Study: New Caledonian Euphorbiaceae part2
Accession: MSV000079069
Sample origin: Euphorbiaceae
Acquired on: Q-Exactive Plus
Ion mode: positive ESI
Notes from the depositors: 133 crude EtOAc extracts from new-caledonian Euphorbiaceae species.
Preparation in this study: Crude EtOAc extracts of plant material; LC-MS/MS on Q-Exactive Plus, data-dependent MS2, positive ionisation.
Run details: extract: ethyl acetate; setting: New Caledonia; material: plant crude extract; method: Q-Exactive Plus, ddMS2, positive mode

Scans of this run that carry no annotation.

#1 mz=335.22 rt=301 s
strong (>30%): 335.2189
medium (5-30%): 107.0856 67.0547 133.1013 119.0859 91.0544 81.0702 121.1009 105.0704 109.1013 145.1011 79.0548 95.0861 190.1308 311.0701 93.0700 56.9080 275.1988

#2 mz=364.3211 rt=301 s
strong (>30%): 91.0546 256.2633 272.2581
medium (5-30%): 364.3208 242.2477 88.0761 118.0865
weak (<5%): 102.0917 257.2660 254.2476 273.2607 92.0580 57.0705 86.0605 212.2377 70.0657 71.0860 104.0709

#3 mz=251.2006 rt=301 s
strong (>30%): 81.0704 67.0549 95.0860 121.1013 109.1013
medium (5-30%): 135.1168 107.0857 93.0704 123.1171 79.0548 163.1116 149.0958 69.0704 145.1013 149.1326 137.1322 131.0859 159.1167

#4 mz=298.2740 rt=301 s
strong (>30%): 280.2632 95.0859 81.0704 69.0705 67.0549 83.0860 93.0703 79.0547 97.1016 250.2523
medium (5-30%): 109.1012 55.0549 121.1012 56.0502 60.0451 107.0858 82.0658 119.0858

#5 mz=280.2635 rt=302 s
strong (>30%): 280.2633 81.0704 67.0549 95.0859 69.0705 83.0860 79.0548 93.0703
medium (5-30%): 55.0549 109.1014 250.2527 56.0502 107.0858 97.1015 262.2527 82.0656 121.1014 91.0548

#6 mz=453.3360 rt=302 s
strong (>30%): 189.1636 201.1636 95.0860 119.0857 109.1015 161.1326 107.0857 215.1794 187.1480 81.0704 121.1013 159.1168 147.1167 203.1796 133.1012 175.1484 145.1013 105.0703

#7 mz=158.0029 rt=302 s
strong (>30%): 125.0026 106.9922 115.9643 97.0080
medium (5-30%): 78.9975 117.9597 74.9381 128.9508 55.9351 76.9335 133.9747 135.9454
weak (<5%): 102.0917 92.9485 146.9613 135.9700 130.0078 90.9480

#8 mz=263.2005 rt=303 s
strong (>30%): 93.0702 135.1168 107.0859 121.1013 79.0548 81.0704 95.0860 119.0856 67.0549
medium (5-30%): 109.1015 133.1013 69.0706 149.1326 105.0702 147.1173 55.0549 161.1323 83.0860

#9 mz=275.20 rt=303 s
strong (>30%): 133.1013 119.0858 105.0702 275.2006 147.1168 91.0546 81.0705 95.0859 93.0704 67.0550 131.0853
medium (5-30%): 145.1012 107.0860 159.1167 161.1322 69.0705 121.1012 109.1013

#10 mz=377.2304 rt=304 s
strong (>30%): 377.2290
medium (5-30%): 317.2066 119.0857 107.0858 81.0704 118.0500 69.0705 135.1165 109.1014 105.0695 159.1172 157.1024 72.0450 145.1019 299.0509 161.0960 138.8360 121.1012

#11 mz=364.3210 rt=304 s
strong (>30%): 91.0547 256.2634 272.2583
medium (5-30%): 364.3210 242.2473 88.0761
weak (<5%): 118.0864 102.0918 254.2476 257.2662 92.0579 57.0706 273.2607 71.0861 86.0605 67.0547 104.0710 212.2374

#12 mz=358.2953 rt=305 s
strong (>30%): 60.0451
medium (5-30%): 102.0553 95.0860 81.0704 262.2528 280.2635 74.0607 67.0549 69.0705 83.0860 80.0500 109.1015 56.0502 93.0703
weak (<5%): 94.0657 121.1014 133.1013 107.0860

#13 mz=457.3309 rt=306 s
strong (>30%): 215.1792 137.1324 187.1481 229.1948 95.0858
medium (5-30%): 135.1170 189.1635 107.0857 121.1013 81.0704 119.0855 109.1015 201.1635 161.1321 175.1479 133.1014 153.1275 145.1014

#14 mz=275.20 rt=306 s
strong (>30%): 275.2005 133.1012 147.1168 105.0702 119.0857 93.0703 81.0704 145.1012 95.0860 107.0859 91.0547 131.0857
medium (5-30%): 159.1168 83.0496 121.1014 67.0548 69.0705 109.0650

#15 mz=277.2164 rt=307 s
strong (>30%): 93.0703 107.0858 135.1168 81.0704 121.1013 79.0547 95.0859 67.0548 277.2162 149.1325
medium (5-30%): 69.0705 105.0701 55.0550 119.0857 133.1012 109.1015 147.1169 83.0860

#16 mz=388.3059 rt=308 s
strong (>30%): 132.0656 86.0605
medium (5-30%): 88.0761 102.0554 58.0658 104.0710 90.0553 95.0858 74.0605 324.2896 69.0704 60.0451 81.0703 56.0501 67.0549 93.0704 83.0860 128.0707

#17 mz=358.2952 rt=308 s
strong (>30%): 60.0451
medium (5-30%): 102.0553 95.0858 81.0703 280.2634 262.2526 74.0606 69.0704 67.0548 83.0859 109.1014 56.0501 94.0654
weak (<5%): 80.0502 93.0701 121.1012 119.0854 79.0547

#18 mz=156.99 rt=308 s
strong (>30%): 115.9642 125.0026 106.9922 74.9381
medium (5-30%): 133.9746 97.0079 78.9975 92.9485
weak (<5%): 63.9595 116.9727 110.0715 142.0776 72.9376 126.9554 113.9636 53.9397 114.9658 156.9907

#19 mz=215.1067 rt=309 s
strong (>30%): 215.1066 197.0961
medium (5-30%): 133.0649 173.0960 141.0005 105.0701
weak (<5%): 95.0496 182.0721 187.1121 159.1171 145.1013 172.0880 107.0493 131.0855 198.1000 145.0647 55.0185 69.0340

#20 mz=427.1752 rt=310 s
strong (>30%): 363.1588 391.1538 409.1645 365.1748 381.1700
medium (5-30%): 177.0911 309.1120 205.0860 307.0964 373.1446 364.1626 345.1494 187.0757 410.1676 227.0697 392.1562 349.1053 188.0828

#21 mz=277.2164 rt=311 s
strong (>30%): 93.0704 135.1169 107.0859 121.1014 79.0548 81.0704 95.0860 149.1326 67.0549 277.2163
medium (5-30%): 109.1016 69.0706 133.1013 119.0857 83.0860 105.0702 55.0550 147.1169

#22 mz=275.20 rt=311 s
strong (>30%): 133.1012 275.2003 147.1169 105.0703 119.0857 81.0703 95.0861 107.0859 93.0703 121.1016 91.0548 135.1172 109.1014 131.0855 159.1166 69.0705 145.1007 55.0549

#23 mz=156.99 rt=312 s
strong (>30%): 115.9643 125.0026 106.9922 74.9381
medium (5-30%): 133.9747 97.0079 92.9485 78.9975
weak (<5%): 116.9726 110.0717 142.0783 113.9638 126.9555 72.9377 156.9908 102.0915 114.9665 148.0184

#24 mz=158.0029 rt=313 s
strong (>30%): 125.0027 106.9923 115.9643 97.0080
medium (5-30%): 117.9597 78.9976 74.9381 128.9509 55.9351 76.9336 133.9748 135.9454 102.0917
weak (<5%): 92.9485 135.9700 146.9613 158.0028 130.0080

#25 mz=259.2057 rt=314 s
strong (>30%): 159.1168 173.1325 131.0856 133.1012 185.1325 117.0702
medium (5-30%): 171.1169 105.0702 143.0856 199.1483 145.1010 157.1010 63.9579 129.0702 95.0859 259.2056 119.0859 213.1640

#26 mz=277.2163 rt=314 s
strong (>30%): 135.1169 93.0703 121.1014 107.0859 81.0704 79.0548 149.1325 95.0860
medium (5-30%): 67.0549 277.2162 133.1013 69.0705 83.0861 105.0702 119.0857 109.1014 147.1167 55.0549

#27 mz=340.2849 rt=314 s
strong (>30%): 94.0656 262.2528
medium (5-30%): 67.0549 80.0500 91.0546 81.0703 93.0702 96.0813 82.0656 95.0859 105.0704 119.0859 69.0705 133.1014 79.0548 121.1008 55.0549 108.0809

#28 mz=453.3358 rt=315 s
strong (>30%): 121.1013 187.1484 201.1637 63.9977 95.0861 133.1012 109.1014 135.1170 107.0858 147.1169 161.1323 119.0859 189.1641 93.0703 81.0705 175.1483 393.2631 149.1327

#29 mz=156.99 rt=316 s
strong (>30%): 115.9644 125.0027 106.9923 74.9381
medium (5-30%): 133.9747 97.0080 92.9485 78.9976
weak (<5%): 116.9726 69.0705 142.0779 110.0717 156.9906 102.0917 55.0550 126.9556 93.0704 97.1017

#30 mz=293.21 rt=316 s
strong (>30%): 137.0962 81.0704 95.0860 151.1120
medium (5-30%): 57.0707 67.0549 93.0703 107.0857 95.0496 85.0653 105.0702 69.0705 109.1015 293.2127 149.0960 55.0549 121.1013 133.1013

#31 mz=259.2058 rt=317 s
strong (>30%): 159.1169 173.1326 133.1013 131.0857 185.1326 117.0702 105.0702 171.1169
medium (5-30%): 145.1012 147.1169 259.2054 199.1484 143.0856 119.0858 157.1013 129.0701 241.1951 161.1322

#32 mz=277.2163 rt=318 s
strong (>30%): 93.0704 135.1169 107.0859 121.1014 79.0548 81.0704 149.1326
medium (5-30%): 95.0860 67.0549 69.0706 133.1013 55.0550 119.0857 109.1016 277.2152 105.0703 83.0862 147.1169

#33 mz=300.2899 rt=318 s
strong (>30%): 300.2904 104.0710 58.0659
medium (5-30%): 57.0706 71.0861 85.1017 282.2794
weak (<5%): 252.2691 95.0859 69.0705 81.0704 93.0705 56.0502 264.2695 83.0862 67.0548 55.0550 109.1017

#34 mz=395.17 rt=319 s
strong (>30%): 98.0968 311.1168
medium (5-30%): 182.1541 305.2112
weak (<5%): 312.1192 81.0702 57.0704 95.0860 115.0365 121.1015 299.1857 107.0855 317.1943 99.1002 93.0700 294.0907 67.0548 96.0813

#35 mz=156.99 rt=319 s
strong (>30%): 115.9643 125.0026 106.9922 74.9381
medium (5-30%): 133.9747 97.0079 92.9485 78.9975
weak (<5%): 142.0777 116.9728 110.0713 126.9557 72.9376 102.0915 156.9909 114.9664 148.0184 113.9638

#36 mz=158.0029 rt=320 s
strong (>30%): 125.0026 106.9923 115.9643 97.0080
medium (5-30%): 117.9597 78.9976 74.9381 128.9509 55.9351 133.9747 76.9335 102.0917
weak (<5%): 92.9485 135.9455 135.9699 146.9613 158.0031 130.0078

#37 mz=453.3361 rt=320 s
strong (>30%): 201.1637 189.1636 95.0859 119.0857 107.0858 121.1013 133.1013 159.1167 187.1479 109.1014 147.1168 81.0704 93.0702 161.1323 145.1012 175.1482 105.0702 215.1792

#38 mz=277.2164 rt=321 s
strong (>30%): 93.0704 121.1015 107.0859 135.1170 79.0548 81.0705 95.0860
medium (5-30%): 149.1326 67.0549 69.0705 109.1014 55.0550 119.0859 105.0703 133.1013 83.0861 91.0546 147.1170

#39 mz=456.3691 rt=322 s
strong (>30%): 60.0451 202.1437
medium (5-30%): 280.2635 184.1332 95.0859 81.0704 121.1014 298.2737 109.1015 67.0549 107.0859 69.0705 83.0860 133.1013 119.0856 93.0705 79.0548 74.0605

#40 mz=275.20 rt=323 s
strong (>30%): 133.1013 275.2003 105.0702 119.0857 147.1168 91.0547 81.0704 145.1011 93.0704 107.0858
medium (5-30%): 95.0859 67.0548 131.0854 159.1167 69.0706 55.0550 161.1324 83.0859

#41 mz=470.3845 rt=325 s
strong (>30%): 60.0451 216.1596
medium (5-30%): 198.1491 280.2638 95.0860 81.0705 109.1015 67.0550 69.0705 74.0607 298.2747 93.0704 107.0858 121.1015 83.0862 119.0857 133.1015
weak (<5%): 217.1628

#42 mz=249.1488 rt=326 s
strong (>30%): 137.0599
medium (5-30%): 107.0860 81.0705 79.0548 111.0445 109.0652 138.0632
weak (<5%): 135.0807 185.1325 151.0755 95.0861 125.0599 93.0703 119.0859 67.0550 161.0962 175.1483 105.0703

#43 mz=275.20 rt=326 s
strong (>30%): 133.1016 275.2011 147.1172 105.0705 119.0860 91.0549 81.0706 145.1014 95.0862
medium (5-30%): 159.1172 107.0861 93.0705 67.0551 161.1328 131.0859 55.0551 69.0707 79.0549

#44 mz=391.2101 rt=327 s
strong (>30%): 289.1418 149.0238
medium (5-30%): 290.1451 137.0602 251.1264 307.1523 71.0864
weak (<5%): 107.0863 57.0708 150.0274 249.1484 95.0861 111.0445 203.1441 119.0862 138.0639 308.1557 93.0705

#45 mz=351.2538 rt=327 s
strong (>30%): 71.0863 93.0706 81.0706 179.1436 99.0811 95.0862 67.0551 79.0550 135.1173 107.0862 121.1016 151.1122 119.0861
medium (5-30%): 109.1018 133.1017 161.1330 69.0707 91.0549

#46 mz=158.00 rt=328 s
strong (>30%): 125.0028 106.9924 115.9645 97.0081
medium (5-30%): 117.9599 74.9382 78.9977 128.9510 133.9749 76.9337 55.9352 102.0919 92.9487
weak (<5%): 135.9456 135.9703 131.0856 146.9617 94.9441

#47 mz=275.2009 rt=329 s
strong (>30%): 133.1013 105.0703 275.2006 119.0858 147.1169 91.0547 81.0704 93.0704
medium (5-30%): 145.1013 107.0858 95.0860 67.0549 131.0858 55.0550 69.0705 121.1013 161.1324 159.1169

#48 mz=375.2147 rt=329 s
strong (>30%): 133.1014 105.0703 159.1170 81.0704 93.0704 95.0858 173.1326 83.0109 94.0654 69.0705
medium (5-30%): 255.2313 119.0858 79.0548 109.1015 131.0855 147.1171 121.1015 91.0545

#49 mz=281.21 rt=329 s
strong (>30%): 81.0704 71.0862 95.0860 67.0549 69.0705 99.0808 109.1015 83.0861 82.0737 96.0894 93.0704
medium (5-30%): 55.0550 68.0582 121.1014 79.0548 107.0858 135.1171 57.0707

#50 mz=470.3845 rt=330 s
strong (>30%): 60.0451 216.1595
medium (5-30%): 198.1490 280.2637 95.0860 81.0705 67.0549 74.0607 298.2743 109.1015 69.0705 83.0861 121.1014 93.0704
weak (<5%): 107.0859 97.1016 217.1625 56.0503

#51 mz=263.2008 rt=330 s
strong (>30%): 71.0862 99.0809
medium (5-30%): 93.0704 165.1275 95.0860 81.0704 107.0859 263.2008 151.1118 67.0549 121.1014 135.1170 79.0548 91.0547 147.1169 107.0496 109.1014 119.0859

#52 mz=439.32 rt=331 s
strong (>30%): 201.1275 183.1170 109.1017 187.1487 95.0861 197.1328 121.1014 133.1016 205.1589 107.0860 147.1168 199.1482 159.1168 135.1164
medium (5-30%): 145.1014 81.0704 175.1492 123.1171

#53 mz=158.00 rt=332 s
strong (>30%): 125.0029 106.9924 115.9645 97.0081
medium (5-30%): 117.9599 78.9977 74.9382 128.9510 133.9749 55.9352 76.9336 102.0919 92.9487
weak (<5%): 135.9457 135.9703 116.9735 146.9614 94.9441

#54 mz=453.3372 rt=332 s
strong (>30%): 179.1070 201.1640 119.0859 187.1485 205.1589 95.0860 173.1328 239.1797
medium (5-30%): 107.0860 109.1016 121.1016 159.1171 177.1642 133.1015 237.1640 151.1120 175.1485 189.1640

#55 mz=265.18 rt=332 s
strong (>30%): 265.1800 81.0705 95.0861 67.0550
medium (5-30%): 109.1017 194.0941 121.1015 107.0860 93.0704 69.0706 135.1171 123.1172 149.1328 167.0704 55.0550 159.1170 149.0966 101.0238

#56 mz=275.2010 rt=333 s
strong (>30%): 133.1013 275.2004 105.0703 119.0858 147.1168 149.0961 107.0858 91.0546 81.0704 93.0703 67.0549 79.0548 145.1012 55.0550 95.0859
medium (5-30%): 159.1168 109.1014 69.0705

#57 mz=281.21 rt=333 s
strong (>30%): 81.0705 71.0862 95.0860 67.0549 83.0861 69.0705 99.0808 109.1016 93.0704 107.0860 55.0550 82.0736
medium (5-30%): 121.1016 151.1117 79.0548 147.1167 133.1017 119.0858

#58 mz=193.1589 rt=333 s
strong (>30%): 109.0651 193.1590 175.1481 135.1170 107.0859 95.0497 133.1013 119.0858 123.1170
medium (5-30%): 69.0705 93.0704 137.0961 95.0860 71.0498 109.1015 85.0654 81.0704 121.1011

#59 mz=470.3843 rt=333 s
strong (>30%): 60.0451 216.1596
medium (5-30%): 198.1490 280.2639 95.0860 81.0703 298.2738 109.1015 74.0606 69.0707 121.1015 67.0549 107.0859 83.0859 93.0703 133.1013
weak (<5%): 97.1014 119.0857

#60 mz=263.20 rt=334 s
strong (>30%): 93.0703 81.0705 95.0860 121.1015 107.0860 67.0549 135.1171 263.2016 79.0548 133.1013 119.0858 147.1168 69.0705 105.0703 71.0862 109.1014 149.1323 161.1326

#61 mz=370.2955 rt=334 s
strong (>30%): 116.0709 74.0606
medium (5-30%): 81.0704 95.0860 83.0860 69.0705 67.0549 60.0451 121.1014 109.1015 68.0500 93.0702 292.2633 102.0553 86.0606
weak (<5%): 57.0706 97.1017 107.0861

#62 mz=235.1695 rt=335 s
strong (>30%): 235.1693 179.1067 57.0706
weak (<5%): 81.0704 95.0860 93.0702 180.1102 123.0443 67.0549 121.1015 107.0859 109.1014 219.1378 79.0547 189.1636 69.0704 91.0548 135.1169

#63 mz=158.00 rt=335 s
strong (>30%): 125.0025 106.9922 115.9642 97.0079
medium (5-30%): 117.9596 74.9380 78.9975 128.9508 133.9746 76.9335 55.9351 102.0916 92.9484
weak (<5%): 135.9699 135.9453 116.9730 94.9439 146.9613

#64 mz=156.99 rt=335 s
strong (>30%): 115.9642 125.0025 74.9380 106.9921
medium (5-30%): 133.9745 97.0079 92.9484 78.9974
weak (<5%): 116.9725 142.0777 156.9906 102.0914 110.0714 72.9375

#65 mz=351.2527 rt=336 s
strong (>30%): 81.0703 67.0548 151.1114 93.0702 69.0704 95.0495 107.0857 81.0339 79.0547 133.1011 109.1014 95.0858 105.0701 55.0549 83.0496 119.0856 121.1014 91.0545

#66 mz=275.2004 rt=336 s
strong (>30%): 133.1011 105.0700 275.2000 119.0856 147.1166 91.0546 107.0857 81.0703 95.0858 93.0703 145.1012
medium (5-30%): 79.0546 67.0548 131.0853 69.0704 121.1011 161.1321 149.0959

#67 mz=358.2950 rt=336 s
strong (>30%): 60.0450 262.2526 280.2630
medium (5-30%): 95.0859 81.0703 102.0552 67.0548 93.0702 119.0855 69.0704 105.0701 109.1013 121.1015 91.0546 133.1011 83.0858 79.0548 107.0856

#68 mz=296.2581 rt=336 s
strong (>30%): 57.0705 81.0703 95.0858 67.0548 109.1013 127.1118 135.1166
medium (5-30%): 169.1222 93.0701 69.0704 107.0856 121.1012 83.0859 119.0856 55.0548 97.1014 79.0547 123.1168

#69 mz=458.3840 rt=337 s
strong (>30%): 60.0451 202.1440 282.2792
medium (5-30%): 300.2898 184.1334 95.0861 270.2787 81.0705 83.0861 97.1018 69.0706 352.3217 107.0858 109.1017 56.0503
weak (<5%): 264.2693 121.1017 57.0707

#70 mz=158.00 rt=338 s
strong (>30%): 125.0026 106.9922 115.9643
medium (5-30%): 97.0079 117.9597 74.9381 78.9975 133.9747 76.9335 128.9508 102.0916 55.9351 92.9485
weak (<5%): 135.9701 135.9455 94.9439 148.0184 57.0706

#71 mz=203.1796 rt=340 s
strong (>30%): 203.1795 147.1169 133.1013 119.0858 95.0860 105.0702 109.1015 161.1325 107.0859
medium (5-30%): 81.0705 121.1014 69.0706 93.0703 175.1481 91.0548 55.0550 67.0549 135.1170

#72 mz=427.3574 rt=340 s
strong (>30%): 203.1795 95.0860 121.1015 109.1015 175.1481 107.0859 147.1168
medium (5-30%): 163.1481 177.1638 205.1589 119.0858 133.1013 149.1327 189.1638 105.0702 161.1326 81.0705 135.1168

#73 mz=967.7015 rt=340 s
strong (>30%): 451.3545 495.3447
medium (5-30%): 452.3574 496.3481
weak (<5%): 513.3419 492.3845

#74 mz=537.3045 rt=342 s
strong (>30%): 537.3041
medium (5-30%): 477.2967
weak (<5%): 259.0795 185.0426 478.3019 451.3542 154.1590 267.2466
